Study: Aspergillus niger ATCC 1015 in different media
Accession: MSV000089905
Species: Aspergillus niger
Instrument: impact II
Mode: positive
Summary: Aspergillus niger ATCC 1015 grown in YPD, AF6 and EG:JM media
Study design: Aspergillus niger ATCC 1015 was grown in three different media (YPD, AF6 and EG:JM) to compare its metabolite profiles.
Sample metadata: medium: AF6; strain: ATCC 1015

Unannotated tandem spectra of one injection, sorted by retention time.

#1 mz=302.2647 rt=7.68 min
120.9657   45
124.9526   44
128.9803   34
130.9180   49
130.9723   42
155.8534   51
157.0964   34
157.9815   44
158.1153   34
159.1109   37
160.9066   92
170.0761   55
170.9084   59
171.8483   39
172.8553   45
173.9574   52
176.9268   45
178.9572   36
179.0611   46
183.8604   39
187.1058   42
190.8648   54
196.0865   40
200.8630   42
204.9362   53
205.9270   34
207.8706   35
212.0827   34
213.8787   33
217.9045   45
227.1950   46
230.0929   42
237.8767   40
249.8329   34
256.2597   100
285.1298   33

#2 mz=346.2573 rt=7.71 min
141.0861   15
146.0750   18
153.0845   16
155.1015   41
156.0965   14
158.1125   14
167.1010   18
170.1122   24
172.1284   40
177.1594   16
196.8812   26
214.8913   14
219.1698   23
227.1967   22
240.2289   100
241.2323   27
243.2064   17
245.2210   17
249.0724   25
261.2176   41
262.2219   18
263.2323   19
275.1971   23
278.2455   26
279.2295   31
280.2315   24
280.2596   20
291.1921   27
292.2241   17
293.2081   60
325.2531   60
325.2899   45
326.2558   17
327.1991   14
343.2635   20
346.2579   18

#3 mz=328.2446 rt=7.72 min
121.0951   40
133.0957   41
135.1102   37
137.0908   64
139.1054   38
141.0853   71
142.0872   32
143.0803   32
146.0974   29
149.0904   100
151.1042   39
153.1207   59
154.1159   34
155.1015   87
159.1109   42
161.0906   36
163.1071   40
168.8638   40
169.1184   39
172.8557   63
179.1383   37
184.8576   30
189.8601   32
193.1550   40
195.1334   43
207.0969   43
215.8840   35
229.1524   30
247.2020   55
249.2184   55
254.8655   32
270.2768   40
275.1980   69
277.2130   31
277.8332   44
307.3080   38

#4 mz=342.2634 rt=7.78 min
121.0957   18
124.1048   11
133.0957   25
135.1120   20
145.0945   20
149.0905   15
149.1270   17
153.1223   22
155.1015   37
157.0974   9
160.9065   10
165.1218   15
169.1155   24
170.1128   13
171.1154   11
171.1330   12
172.1291   25
173.8654   11
177.1587   17
183.8615   18
190.8698   10
198.1478   9
212.8761   13
219.1694   10
230.8889   14
233.2221   9
240.2292   100
241.2317   17
243.2083   16
247.1993   10
247.2414   14
261.2150   14
277.2131   15
280.2611   18
284.2944   9
340.3556   12

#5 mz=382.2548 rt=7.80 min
133.0796   6
151.0921   8
171.1339   12
190.0812   8
194.1091   9
195.1172   26
197.0443   7
200.1615   6
208.8320   8
210.1066   9
242.2065   11
242.8393   6
253.0719   7
258.8823   9
265.8576   6
277.2128   11
292.2251   9
294.2433   8
295.2414   7
296.9982   6
305.2435   7
308.1982   7
309.2050   6
310.0878   6
319.0474   7
332.2155   7
336.2471   8
341.1787   7
350.2088   6
363.3098   8
367.2566   7
369.2099   6
378.2252   9
379.2271   11
380.2392   23
382.2552   100

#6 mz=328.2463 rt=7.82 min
119.0809   58
121.0976   34
123.0747   45
125.0910   40
133.0944   60
135.0744   48
135.1116   78
137.0901   66
147.1107   38
149.0915   40
149.1259   33
151.1061   58
153.1224   58
154.1181   39
155.1015   64
161.1285   47
163.1078   30
165.1225   48
167.1013   47
167.1378   59
168.8625   44
169.1165   30
172.8572   73
177.1236   46
179.1368   73
181.1525   86
190.8686   38
195.1329   46
200.8645   32
203.1727   32
226.1757   33
242.0918   41
247.2061   49
249.1825   36
277.2137   100
278.2161   45

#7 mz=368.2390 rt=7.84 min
131.0795   13
151.0912   22
169.0111   15
169.1177   16
172.8561   23
173.0892   14
183.9574   14
184.0193   20
194.1117   26
203.0641   14
206.1110   40
207.1330   13
210.0298   13
210.1065   14
213.8398   16
213.8861   16
214.8005   12
216.9195   55
217.8585   12
219.0020   18
220.1272   14
233.8951   20
234.9315   17
248.1190   20
252.1158   15
265.2107   12
266.1357   13
268.2609   100
269.2636   20
277.0538   17
289.1760   12
293.2099   12
308.2917   23
321.9872   13
324.3279   23
334.2346   16

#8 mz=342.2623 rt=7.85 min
109.0957   11
114.9641   8
121.0949   21
123.0752   9
135.0748   12
135.1103   27
137.0904   14
137.1254   9
148.9288   8
149.0903   15
153.1225   10
155.1019   28
161.1272   20
163.1051   20
165.0857   20
165.1209   18
169.1158   11
172.1298   13
177.1210   13
181.1523   10
183.1335   8
184.8573   9
194.8619   8
196.1358   8
196.8799   9
206.9146   10
212.8755   11
215.8410   9
240.2282   100
241.2307   17
243.2098   10
253.0358   8
261.2180   9
277.2131   9
278.2820   13
340.3520   11

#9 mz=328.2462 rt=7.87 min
121.0953   38
125.0897   43
127.1050   26
133.0950   39
135.1120   24
137.0893   20
139.0686   20
141.0844   21
147.1100   25
149.1266   26
151.1056   100
154.1166   29
155.1028   27
159.1114   24
161.1268   41
165.1234   57
167.1007   37
167.1384   27
169.1157   21
172.8559   50
177.1235   36
179.1381   37
181.1174   23
181.1533   22
190.8694   20
195.1342   31
212.1606   21
215.8855   25
221.1483   29
225.8362   20
232.1099   20
268.2621   21
275.1966   23
277.2138   57
277.8338   20
292.2216   26

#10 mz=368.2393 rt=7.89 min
140.9817   11
151.0916   20
154.1161   13
163.1077   12
163.9834   11
165.0864   12
166.9800   13
169.9950   14
172.8560   13
182.9150   14
185.0074   12
185.8885   13
194.1100   30
206.1093   24
210.0044   13
210.1059   15
220.1267   11
225.0385   16
227.9595   11
234.1042   11
236.0325   11
244.1543   11
249.8624   11
252.1168   11
254.9163   18
257.1934   11
259.1659   13
268.0027   11
268.2608   100
269.2646   21
277.2141   11
281.1014   12
293.2067   21
308.2918   54
309.2975   19
324.3211   31

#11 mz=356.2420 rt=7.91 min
119.0797   31
121.0950   33
133.0942   43
135.1104   59
139.1068   24
149.0901   31
149.1284   28
151.1070   52
153.0863   29
154.9969   38
155.1010   69
159.9763   24
161.0908   42
165.1226   43
168.1349   26
169.1171   43
170.1149   38
171.1337   27
175.1095   30
179.1392   24
183.0297   30
187.1447   37
189.1578   30
206.1107   23
214.1757   24
224.0489   23
225.0398   23
239.0647   31
247.2045   27
249.2176   29
257.1825   25
261.2192   40
265.2141   35
275.1972   75
279.2498   28
293.2076   100

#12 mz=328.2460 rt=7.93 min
119.0806   54
121.0951   51
125.0896   56
131.0798   38
133.0961   55
135.0752   73
137.0900   45
139.0686   34
145.0959   31
147.0748   30
147.1119   37
149.0903   69
149.1281   67
151.1062   78
154.1191   29
161.1269   53
165.0862   31
165.1220   68
167.1376   54
172.8562   61
174.9860   42
179.1376   100
180.8614   35
181.1179   73
181.1538   62
191.1748   32
195.1328   78
198.9267   38
202.8675   44
208.1352   33
221.1508   32
227.1980   60
267.8404   35
270.2756   39
277.2127   59
284.2918   30

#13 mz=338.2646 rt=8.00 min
141.0644   25
147.1111   35
149.1244   29
151.1050   24
154.1168   31
155.1011   22
157.0947   27
160.9405   24
161.1266   26
169.1169   37
173.1286   25
175.1423   37
177.1588   32
178.9132   22
183.1319   30
184.8767   26
185.1281   31
191.9184   24
205.8510   26
206.0838   28
207.0075   26
208.9392   24
209.9396   26
220.8830   22
228.8898   24
240.2288   100
243.2069   43
259.1661   24
261.2172   31
269.8380   25
270.8378   25
295.2737   35
302.2839   26
306.2727   25
336.2486   38
338.2630   72

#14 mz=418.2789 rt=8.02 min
109.0957   6
136.9664   5
141.9671   4
154.9770   6
154.9953   4
155.1013   34
156.1047   12
169.0131   5
185.0054   5
185.9914   4
191.9055   4
194.1110   4
195.0933   4
195.8753   9
199.0250   5
213.8879   6
214.0477   6
221.8639   4
225.0435   4
225.0780   4
226.0488   7
227.0548   4
229.1394   100
230.1428   10
240.0018   4
251.1242   10
255.0616   4
255.0867   5
256.0599   5
261.0078   4
277.0444   4
288.8441   4
376.2577   6
376.3233   4
383.2397   16
415.2939   4

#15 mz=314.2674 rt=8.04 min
121.0964   4
123.1107   3
133.0946   3
135.1104   4
145.0956   6
149.0906   3
151.1060   5
155.1006   4
219.1696   6
254.2807   5
255.2283   19
272.2920   12
273.2973   3
298.3080   100
299.3113   20

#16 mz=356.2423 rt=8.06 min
107.0465   34
119.0783   44
131.0784   40
135.1102   62
137.0906   44
145.0965   71
147.1123   40
149.0910   36
149.1263   54
151.0701   46
151.1055   46
155.1018   100
163.0690   41
163.1436   44
165.1205   38
167.0454   37
167.1000   42
168.1323   35
169.1174   52
169.9824   35
170.1125   60
173.1258   51
177.1230   62
179.1046   50
179.1381   38
182.1510   35
186.1438   51
191.1389   45
196.0854   35
225.0429   41
247.2034   62
248.8329   40
275.1984   99
277.2131   71
293.2077   98
315.7884   39

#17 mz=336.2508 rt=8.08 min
110.0540   36
113.0744   32
142.1165   37
143.0447   36
147.1156   32
148.0677   34
154.0685   34
154.1163   62
156.0058   32
165.1216   39
165.8670   65
168.0949   41
168.8643   38
177.1209   48
181.9260   39
183.9966   32
185.9120   41
189.0041   32
199.1476   33
200.2007   52
205.0809   32
207.0052   56
217.8315   34
219.9210   55
220.1234   48
221.1489   32
225.0403   40
226.0696   44
226.9488   45
229.9111   35
230.8888   41
236.1345   32
254.8621   58
274.8740   56
295.1929   42
336.2474   100

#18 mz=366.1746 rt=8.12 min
133.0940   18
135.1095   25
147.1103   18
149.0900   28
154.0004   19
154.1185   20
163.0702   22
165.1227   19
171.1322   18
177.0831   22
188.8710   17
194.1114   54
196.0856   18
197.0468   16
206.1124   32
207.9873   19
209.0401   18
210.0053   19
213.1610   20
219.0100   26
219.2053   18
220.9507   17
223.0253   19
223.1293   17
225.0383   23
226.0537   19
227.1224   19
244.1516   31
250.8922   17
258.2093   19
261.2173   36
268.2613   100
283.2589   23
308.2942   30
320.2495   20
324.3269   21

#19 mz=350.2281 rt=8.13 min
128.8658   14
129.8660   14
137.0912   20
140.9808   14
154.0024   20
157.9607   22
159.1122   14
164.8676   14
168.9883   15
172.8565   41
182.0202   15
182.0367   16
189.9591   19
193.1185   16
195.0307   15
200.8632   26
205.1143   16
206.1144   14
208.8776   20
217.0266   14
221.9352   14
226.0701   14
227.1960   19
234.1061   100
235.1066   21
241.2318   14
248.1205   23
253.2307   15
262.0180   16
289.1777   14
294.9008   23
299.7814   16
304.1869   14
337.2222   14
347.1518   21
350.2307   14

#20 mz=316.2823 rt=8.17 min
121.0955   46
123.1113   30
125.0906   13
131.0793   19
133.0949   37
135.1107   27
145.0954   22
147.1112   38
149.0896   14
149.1270   31
151.1067   14
155.1003   26
155.1379   27
161.1261   23
163.1064   16
169.0131   24
173.1273   28
181.1526   20
183.1340   16
183.1696   16
191.1353   14
193.1530   15
219.1704   59
219.2047   23
243.2064   29
245.2213   17
254.2804   75
255.2277   100
255.2846   31
256.2344   17
256.2596   13
261.2198   22
272.2892   16
298.3077   76
299.3123   16
314.2825   13

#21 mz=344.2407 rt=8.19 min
121.0953   13
125.0903   9
135.1110   7
137.0895   6
137.1285   6
139.1067   6
147.1105   12
148.9291   10
149.0894   6
153.0861   6
153.1212   8
155.1012   35
155.8544   7
169.1177   11
172.1293   8
172.8568   22
173.1275   9
179.1387   6
183.1335   6
190.8689   8
191.1032   6
196.8838   9
204.9333   6
212.8763   12
218.1361   6
230.8853   5
240.2292   26
241.2303   11
243.2050   12
255.1750   6
255.2287   100
256.2331   12
269.1908   8
282.2769   35
283.2810   12
326.3011   8

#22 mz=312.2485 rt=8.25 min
119.0799   8
121.0954   9
123.1117   7
125.0900   5
131.0795   10
133.0957   8
135.1108   7
139.1055   8
141.0845   6
145.0959   6
147.1107   8
149.0906   9
151.1070   6
155.1025   6
159.0142   4
159.1115   6
160.9055   4
161.1262   4
163.1079   5
165.1226   7
169.1171   7
175.1421   7
179.1379   8
181.1537   6
191.1385   5
193.1545   8
195.1328   9
219.2055   4
237.8760   4
247.2019   18
255.2274   10
261.2178   5
275.1969   5
293.2084   8
296.2919   100
297.2939   15

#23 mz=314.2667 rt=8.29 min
109.0944   21
119.0802   28
121.0955   36
124.0465   28
125.0904   24
131.0789   21
133.0946   21
135.0747   28
135.1105   44
147.1109   31
149.0904   49
149.1277   23
151.1059   39
155.1016   42
159.0161   44
160.9060   20
161.1259   27
163.1069   27
163.1416   20
169.1178   27
172.1275   25
173.1275   24
177.1583   25
191.1381   25
219.1701   43
219.2071   19
243.2067   36
248.2078   20
255.2296   76
256.2625   20
261.2178   44
276.2008   20
293.2077   29
296.2911   100
297.2950   43
298.3024   20

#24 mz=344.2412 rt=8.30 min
119.0798   21
125.0911   17
133.0976   13
135.0753   13
135.1108   46
139.0683   17
141.0846   63
147.1162   15
149.0910   13
149.1282   19
152.1011   34
155.1005   76
155.8545   25
165.0868   21
165.1226   21
170.1129   39
172.1280   20
172.8573   71
173.8639   14
174.1148   14
175.1082   26
183.8624   18
190.8684   38
196.8824   32
212.8771   33
230.8876   20
240.2278   100
241.2321   30
245.2199   23
246.2251   14
252.8751   15
255.2290   59
261.2189   17
269.1903   29
283.2604   18
307.2408   15

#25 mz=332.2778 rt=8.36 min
109.0963   27
121.0973   46
123.1104   32
133.0950   25
135.1112   34
137.0889   40
138.0952   32
139.1062   34
149.1264   25
151.0682   24
155.1007   98
159.0149   80
164.8680   42
165.1220   47
165.8677   25
167.0595   28
168.8596   25
169.1167   37
169.9961   36
170.1196   30
172.8568   84
179.1390   31
180.1426   26
193.1557   26
195.1320   44
200.8586   27
205.1916   29
214.0960   35
215.0806   25
220.1252   26
227.1961   25
242.0914   26
254.8680   29
269.2426   50
270.2420   30
284.2923   100

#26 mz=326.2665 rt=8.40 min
119.0808   27
121.0962   41
123.0733   39
123.1113   34
125.0899   46
131.0788   48
133.0961   82
135.0748   34
135.1106   56
139.1061   41
145.0959   31
151.1084   28
154.1160   29
155.1018   32
159.0146   38
159.1108   26
161.1290   39
163.1055   37
165.0848   29
165.1207   53
167.1012   35
172.8565   45
175.1412   34
179.1375   100
181.1548   32
189.1594   36
193.1529   40
195.1335   35
200.8641   32
209.1517   29
215.8851   32
229.1900   31
231.2078   28
275.1957   34
277.2139   39
282.2747   46

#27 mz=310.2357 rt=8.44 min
119.0803   10
121.0959   10
131.0794   9
133.0960   13
135.0748   11
135.1107   22
139.1061   8
145.0957   17
147.1115   14
149.0907   17
151.1064   7
155.1014   22
159.0154   24
159.1109   11
163.1068   57
164.1103   9
165.0860   20
165.1224   42
166.1250   11
167.1013   8
169.1180   9
177.1214   14
179.1017   16
179.1370   16
181.1177   40
182.1204   11
183.1324   13
191.1379   7
205.1540   8
229.1906   10
247.2020   100
248.2045   20
275.1973   22
291.1927   14
293.2096   10
308.2188   11

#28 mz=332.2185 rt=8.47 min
125.0900   12
153.0858   10
155.1013   59
156.1024   10
165.1212   10
167.1008   9
168.1338   11
169.1177   22
172.1280   24
179.1385   13
181.1172   11
184.1291   11
186.1438   11
215.0786   20
217.1899   10
231.2066   11
233.2222   10
246.8584   13
249.2165   14
259.2021   13
261.2188   17
263.2354   12
264.8708   9
277.2132   75
278.2182   38
279.2281   22
280.2627   11
290.8548   11
293.2130   11
294.2403   34
295.2227   18
295.2431   19
296.2564   13
312.2512   14
330.2988   16
332.2177   100

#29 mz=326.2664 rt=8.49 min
119.0801   100
121.0965   46
133.0947   72
135.0733   49
135.1115   61
137.0906   35
138.0856   33
139.0703   37
139.1055   40
147.1117   52
149.0915   38
149.1279   34
151.1052   39
154.1159   41
155.1013   38
161.1277   64
163.1431   46
165.0857   47
165.1221   66
169.1175   46
172.8558   44
175.1424   45
179.1379   81
181.1156   30
193.1172   28
193.1530   31
195.1342   32
202.8641   30
209.1467   27
215.8850   27
219.2057   27
245.2237   49
247.2014   28
249.2164   28
263.2316   30
277.2140   30

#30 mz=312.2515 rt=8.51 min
119.0802   16
121.0957   25
123.1123   14
127.1055   11
131.0800   19
133.0957   16
135.0744   10
137.0909   10
141.0862   10
145.0958   22
147.1110   30
149.0904   26
149.1269   10
153.0845   11
153.1230   9
155.1005   13
159.0154   48
159.1109   26
161.1280   15
163.1072   23
165.0871   9
165.1218   19
169.1173   28
175.1447   9
179.1389   29
181.1166   33
191.1387   13
195.1324   11
237.8759   10
247.2024   100
248.2066   18
255.2310   11
261.2175   13
265.2132   11
275.1965   12
293.2076   24

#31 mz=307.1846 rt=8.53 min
149.0919   4
163.1064   8
179.1021   3
179.1380   5
181.1175   3
209.1135   3
215.0789   6
223.1294   5
229.1920   3
247.2023   58
248.2048   9
249.2173   4
257.1866   6
265.2136   11
273.1826   5
275.1984   64
276.2016   10
277.2131   13
291.1942   8
292.2246   17
293.2088   100
294.2124   19
295.2230   10
304.2979   30
305.3003   8
307.1857   29

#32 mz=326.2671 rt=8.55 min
121.0956   78
123.0735   36
123.1106   39
131.0794   41
133.0955   100
135.0739   43
135.1113   62
137.0908   53
137.1265   47
139.0697   54
139.1045   33
147.1113   67
149.0901   52
149.1266   49
151.1053   52
156.0970   58
161.1279   89
163.1433   35
165.1222   54
172.8568   47
175.1452   57
177.0864   32
177.1584   31
179.1384   76
179.1747   40
189.1588   75
195.1335   37
200.1236   58
200.8655   39
202.8692   40
215.8844   33
245.2225   50
247.2016   57
280.2617   34
282.2768   42
293.2068   41

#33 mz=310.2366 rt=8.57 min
131.0801   4
145.0956   5
149.0909   19
163.1065   5
179.1380   9
195.1324   3
229.1909   4
247.2023   100
248.2058   17
275.1983   8

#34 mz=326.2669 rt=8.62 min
119.0814   25
121.0967   36
123.0736   28
123.1115   40
125.0900   25
131.0796   22
133.0951   91
135.1107   49
137.0903   30
139.1065   24
139.8586   20
140.1016   19
145.0948   27
147.1107   88
149.1264   24
151.1057   33
161.0896   29
161.1283   35
163.1423   33
165.1216   100
172.8576   33
175.1420   49
175.9988   21
179.1378   60
180.1404   28
181.1529   32
184.1359   20
190.8679   29
193.1536   41
195.1345   34
215.8861   34
245.2237   39
249.2186   25
263.2344   40
284.2912   20
310.3077   23

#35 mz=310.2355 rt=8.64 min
119.0801   9
121.0954   8
131.0794   9
133.0953   6
135.0737   6
135.1112   5
139.0690   5
141.1212   5
145.0960   10
147.0746   7
147.1110   8
149.0903   26
149.1275   4
151.1078   5
155.1006   10
159.0159   6
159.1115   5
161.0905   5
161.1278   5
162.0972   5
163.1057   12
165.1228   6
171.1116   5
177.1254   5
179.1368   11
183.1321   12
183.1687   7
193.1543   8
195.1335   5
197.1482   4
229.1911   8
233.1843   6
247.2022   100
248.2054   26
275.1994   12
277.2150   5

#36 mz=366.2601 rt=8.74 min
131.0794   3
178.9601   5
180.9752   4
198.9841   3
210.0052   3
244.0860   3
268.2603   8
320.2539   100
321.2580   25
324.3250   13
366.2603   11

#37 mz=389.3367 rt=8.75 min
123.0758   22
133.0952   19
135.1109   22
147.1118   24
148.0776   15
149.0188   96
149.1268   48
150.0202   32
154.1176   21
157.0114   20
161.1300   18
165.1216   28
166.9974   17
168.1337   24
172.1275   18
181.0622   17
185.0425   24
185.0854   16
189.1598   25
190.8684   25
200.8641   17
202.9422   16
219.9445   17
228.1126   18
233.9013   23
245.2221   100
246.2264   44
249.8879   22
252.8673   16
261.2219   19
263.2333   94
264.2396   22
280.2616   50
283.2608   87
305.8586   19
387.2713   49

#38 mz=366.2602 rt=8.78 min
154.9980   3
178.9615   3
180.9760   4
194.1093   4
194.9550   6
196.9703   7
268.2616   4
309.2752   4
320.2539   100
321.2581   19
324.3238   11
366.2605   9

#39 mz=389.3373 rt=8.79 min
118.0806   28
133.0959   24
135.1102   27
137.0907   22
149.0175   57
149.1275   14
154.0717   13
161.1257   25
161.9131   19
163.1448   13
165.1571   21
172.8555   15
175.1421   28
177.1586   18
178.9601   25
180.9751   39
195.0544   15
201.8651   15
212.9907   16
222.1454   14
224.1959   16
228.1117   14
241.0300   14
245.2223   100
246.2278   24
248.1041   17
261.2203   15
263.2337   54
270.0768   15
280.2621   23
281.2450   29
281.9729   16
283.2621   22
284.2683   14
324.3248   17
386.4003   17

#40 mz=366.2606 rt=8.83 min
135.1121   4
154.1193   4
161.1268   6
165.0862   4
172.8573   5
173.1272   5
176.1388   4
177.0631   5
178.9593   14
180.9591   4
180.9768   11
182.9550   12
185.8878   8
190.8694   4
194.1113   13
194.9557   10
196.9704   19
200.9661   4
212.9653   9
214.8025   4
214.9809   7
215.9833   5
225.0390   5
227.0554   5
230.0545   5
230.8679   4
230.8864   6
233.1276   5
268.2603   8
283.2615   9
310.3082   11
320.2537   100
321.2573   25
324.3231   35
325.3265   4
366.2586   17
